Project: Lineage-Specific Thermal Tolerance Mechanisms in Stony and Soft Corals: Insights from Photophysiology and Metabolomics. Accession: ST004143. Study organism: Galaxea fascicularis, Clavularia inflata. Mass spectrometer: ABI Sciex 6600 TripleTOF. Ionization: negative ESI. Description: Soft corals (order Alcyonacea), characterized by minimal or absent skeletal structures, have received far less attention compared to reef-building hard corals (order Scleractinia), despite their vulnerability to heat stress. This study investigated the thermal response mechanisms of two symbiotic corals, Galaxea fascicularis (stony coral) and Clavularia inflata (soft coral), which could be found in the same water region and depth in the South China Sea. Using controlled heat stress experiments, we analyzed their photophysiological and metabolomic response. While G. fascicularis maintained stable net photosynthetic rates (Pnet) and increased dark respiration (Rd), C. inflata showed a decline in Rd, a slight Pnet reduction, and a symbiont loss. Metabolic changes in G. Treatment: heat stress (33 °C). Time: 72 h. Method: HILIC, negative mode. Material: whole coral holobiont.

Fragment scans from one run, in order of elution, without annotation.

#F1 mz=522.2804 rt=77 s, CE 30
strong (>30%): 522.281
medium (5-30%): 393.234 375.228
weak (<5%): 152.994 78.958 333.218 333.198 271.204 239.235 239.243

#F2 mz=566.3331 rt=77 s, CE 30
strong (>30%): 566.338 377.243
medium (5-30%): 152.998 492.346 522.266 126.054 251.104 283.272 423.276
weak (<5%): 423.298

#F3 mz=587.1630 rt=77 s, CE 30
strong (>30%): 148.007
weak (<5%): 70.029 255.237 560.338 349.120 147.037 303.233 187.998

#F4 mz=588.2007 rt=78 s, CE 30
strong (>30%): 399.138 148.005
medium (5-30%): 156.065 149.012 199.057 210.039 222.077
weak (<5%): 281.117 212.048 124.040

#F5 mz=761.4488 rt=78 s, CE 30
strong (>30%): 761.453
weak (<5%): 759.041

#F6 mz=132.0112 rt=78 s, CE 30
strong (>30%): 71.091 70.089 69.942 68.997 68.886

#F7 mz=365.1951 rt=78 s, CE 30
strong (>30%): 347.256 137.061
medium (5-30%): 97.028 139.078 141.091 155.070 220.111 161.097 209.115 175.113

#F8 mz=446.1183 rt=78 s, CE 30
strong (>30%): 132.013
weak (<5%): 61.989

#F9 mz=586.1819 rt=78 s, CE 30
strong (>30%): 353.129 474.309 353.154 152.997 303.250 272.076
medium (5-30%): 153.029 303.228 61.988 87.011

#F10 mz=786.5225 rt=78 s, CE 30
strong (>30%): 786.529 750.556
weak (<5%): 723.539 726.543 783.982 570.487 750.759 726.591 89.025

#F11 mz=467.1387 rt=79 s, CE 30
strong (>30%): 153.029
weak (<5%): 109.039 42.000

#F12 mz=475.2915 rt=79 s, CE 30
strong (>30%): 448.281 393.239
weak (<5%): 78.960 152.996 375.231 318.149 446.866 393.296

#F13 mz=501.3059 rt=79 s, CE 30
strong (>30%): 474.293
medium (5-30%): 419.265 153.001
weak (<5%): 138.058 112.047 393.249 78.963 251.083 214.063

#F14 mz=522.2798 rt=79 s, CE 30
strong (>30%): 522.283
medium (5-30%): 393.239 375.233
weak (<5%): 152.990 476.303 333.203 78.958 143.033 407.259 239.235

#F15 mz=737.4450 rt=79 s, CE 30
strong (>30%): 737.452
weak (<5%): 557.471

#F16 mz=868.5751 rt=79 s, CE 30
strong (>30%): 750.552 868.576 117.019
medium (5-30%): 89.025 794.565 737.439
weak (<5%): 116.929 570.489 737.472 750.659

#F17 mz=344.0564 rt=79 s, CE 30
strong (>30%): 228.077 182.034 138.055 61.990
medium (5-30%): 174.016 262.969 115.000 112.987 66.038
weak (<5%): 42.001

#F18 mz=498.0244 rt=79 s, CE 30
strong (>30%): 196.932 309.200 132.906 212.057 169.952 100.935 425.100 452.115 170.964 245.074

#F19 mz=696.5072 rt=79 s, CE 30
strong (>30%): 696.506 669.496
weak (<5%): 614.443 275.198

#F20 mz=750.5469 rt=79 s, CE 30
strong (>30%): 750.550
medium (5-30%): 570.487 303.230
weak (<5%): 119.035 179.056 89.024 588.502 161.046 59.015 464.317

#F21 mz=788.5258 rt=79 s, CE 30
strong (>30%): 788.529 750.549
medium (5-30%): 752.567
weak (<5%): 756.519 570.473 752.540 752.610 728.561 748.147 179.055

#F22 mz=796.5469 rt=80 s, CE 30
strong (>30%): 736.533 750.557
medium (5-30%): 750.535 796.549 736.231 148.005 574.487 752.573 556.472 751.232

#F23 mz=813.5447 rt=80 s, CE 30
strong (>30%): 61.988
medium (5-30%): 813.556 753.571 739.536 752.558 739.480 753.529 751.584
weak (<5%): 786.546 303.227

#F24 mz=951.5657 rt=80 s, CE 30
strong (>30%): 951.574
medium (5-30%): 919.547
weak (<5%): 863.482 935.569 948.531 863.413 903.529 537.264

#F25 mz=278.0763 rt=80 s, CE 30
strong (>30%): 41.999 153.028 109.039
medium (5-30%): 52.020 137.036
weak (<5%): 100.004 89.023 189.007 149.029 82.030

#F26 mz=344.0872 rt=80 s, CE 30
strong (>30%): 228.078 138.055 201.059 112.989 99.010 61.990
medium (5-30%): 175.023 173.010 344.082 143.001

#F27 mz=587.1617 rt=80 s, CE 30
strong (>30%): 148.007

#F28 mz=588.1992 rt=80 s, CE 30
strong (>30%): 399.139 148.008
medium (5-30%): 156.066 149.009
weak (<5%): 222.077 199.061 210.037 321.070 353.100 226.072

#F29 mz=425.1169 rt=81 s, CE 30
strong (>30%): 89.022 117.018 255.037 108.009 151.999
medium (5-30%): 143.066 61.989 198.034 45.039

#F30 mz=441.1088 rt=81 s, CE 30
strong (>30%): 151.998 194.017 163.009 108.012 108.004
medium (5-30%): 65.999 172.052

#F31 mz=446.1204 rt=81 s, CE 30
strong (>30%): 132.012
weak (<5%): 112.044

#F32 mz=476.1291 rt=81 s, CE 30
strong (>30%): 449.290 283.261
medium (5-30%): 394.245 448.284 192.003 152.994 393.240
weak (<5%): 162.022 208.040 78.959

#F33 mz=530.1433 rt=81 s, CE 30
strong (>30%): 212.054 476.331 421.255 148.010 198.041
medium (5-30%): 201.074 337.120 180.031 166.015 166.021

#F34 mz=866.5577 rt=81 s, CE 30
strong (>30%): 748.546 866.568 117.020 748.524
medium (5-30%): 792.568 839.547 792.518 750.557 89.023 179.051

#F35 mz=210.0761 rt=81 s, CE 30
strong (>30%): 139.038 80.965 118.033 95.058
medium (5-30%): 79.955 138.032 95.050 54.035 41.999 42.004

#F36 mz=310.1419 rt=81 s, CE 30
strong (>30%): 142.050 263.014 249.224 75.009 163.065 216.074 192.069 135.081 65.996
medium (5-30%): 184.059

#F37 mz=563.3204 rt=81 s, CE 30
strong (>30%): 327.229 163.015 253.091 283.236 563.327
medium (5-30%): 159.063 136.006 464.270 327.251
weak (<5%): 177.160

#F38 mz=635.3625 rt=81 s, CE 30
strong (>30%): 89.024 156.066 635.364 117.023 125.040 148.004
medium (5-30%): 185.049 117.013 45.035 255.235

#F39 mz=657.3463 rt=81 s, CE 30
strong (>30%): 577.232 399.143 577.262
medium (5-30%): 117.020 89.023 317.096

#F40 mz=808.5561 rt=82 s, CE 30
strong (>30%): 748.536 748.557 748.509
medium (5-30%): 751.528 179.062
weak (<5%): 119.034 748.473 748.607 143.030 61.990

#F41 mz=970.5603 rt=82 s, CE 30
strong (>30%): 287.197 910.565 748.536 748.575 379.120
medium (5-30%): 61.990 232.025

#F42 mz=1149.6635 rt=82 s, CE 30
strong (>30%): 148.007 273.066
medium (5-30%): 273.048 399.133 899.544 321.100 899.577 750.527 242.054
weak (<5%): 398.105

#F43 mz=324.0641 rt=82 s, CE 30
strong (>30%): 156.009 82.989 248.974 66.000
medium (5-30%): 112.037 89.025 80.964

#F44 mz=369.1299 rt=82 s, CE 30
strong (>30%): 140.017 126.057 157.040
medium (5-30%): 98.004 200.032 141.997 175.048 108.011 193.051 189.066

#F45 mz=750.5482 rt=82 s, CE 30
strong (>30%): 750.551
medium (5-30%): 570.490 303.233
weak (<5%): 179.054 89.024 119.035 588.503 161.044 464.313 59.014

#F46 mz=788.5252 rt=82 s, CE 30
strong (>30%): 788.531
medium (5-30%): 750.556 752.556 786.532
weak (<5%): 750.611 750.505 756.509 570.492

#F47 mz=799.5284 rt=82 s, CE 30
strong (>30%): 61.988 799.526 739.535
medium (5-30%): 788.534 772.514 739.568 725.530 148.008 788.503 739.597

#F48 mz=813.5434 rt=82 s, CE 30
strong (>30%): 61.988
medium (5-30%): 813.553 753.548 753.571 750.540
weak (<5%): 753.598 739.513 752.525 750.575 570.479

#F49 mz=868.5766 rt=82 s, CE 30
strong (>30%): 750.554 117.019 868.581
medium (5-30%): 89.024
weak (<5%): 794.545 794.571 116.929 570.482 161.047 45.036

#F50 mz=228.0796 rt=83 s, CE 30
strong (>30%): 41.997
medium (5-30%): 105.042 72.018

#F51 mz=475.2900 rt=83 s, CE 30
strong (>30%): 448.282 393.239
weak (<5%): 78.958 152.995 475.297 318.140 375.228 208.038

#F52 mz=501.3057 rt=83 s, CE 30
strong (>30%): 474.298 419.255
medium (5-30%): 365.275
weak (<5%): 401.262 501.306 78.959 474.241 474.348 474.412 112.045

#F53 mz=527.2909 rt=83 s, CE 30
strong (>30%): 196.057 255.228 275.209
medium (5-30%): 483.288 196.071 299.036 156.064 223.116 153.031

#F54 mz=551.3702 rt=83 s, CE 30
strong (>30%): 255.231
medium (5-30%): 253.094
weak (<5%): 119.031 235.080 161.043 159.057 153.029

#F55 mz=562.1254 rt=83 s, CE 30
strong (>30%): 163.018
medium (5-30%): 136.006 436.271
weak (<5%): 61.991 255.235

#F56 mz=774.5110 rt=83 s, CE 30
strong (>30%): 774.521
medium (5-30%): 736.545 738.532 734.178
weak (<5%): 148.008 724.533 236.097 87.004 738.495 556.481

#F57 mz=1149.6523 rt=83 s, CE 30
strong (>30%): 148.007 273.054
medium (5-30%): 774.575

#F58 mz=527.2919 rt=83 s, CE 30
strong (>30%): 240.048 196.058
medium (5-30%): 136.007

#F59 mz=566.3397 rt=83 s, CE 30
strong (>30%): 566.334
medium (5-30%): 423.285 283.264 152.995 126.054 153.030 492.344 252.108 282.042
weak (<5%): 240.051

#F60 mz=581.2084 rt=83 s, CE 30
strong (>30%): 223.073 142.051
medium (5-30%): 267.094 392.209 177.030 267.068 152.995
weak (<5%): 112.039 302.098 392.108
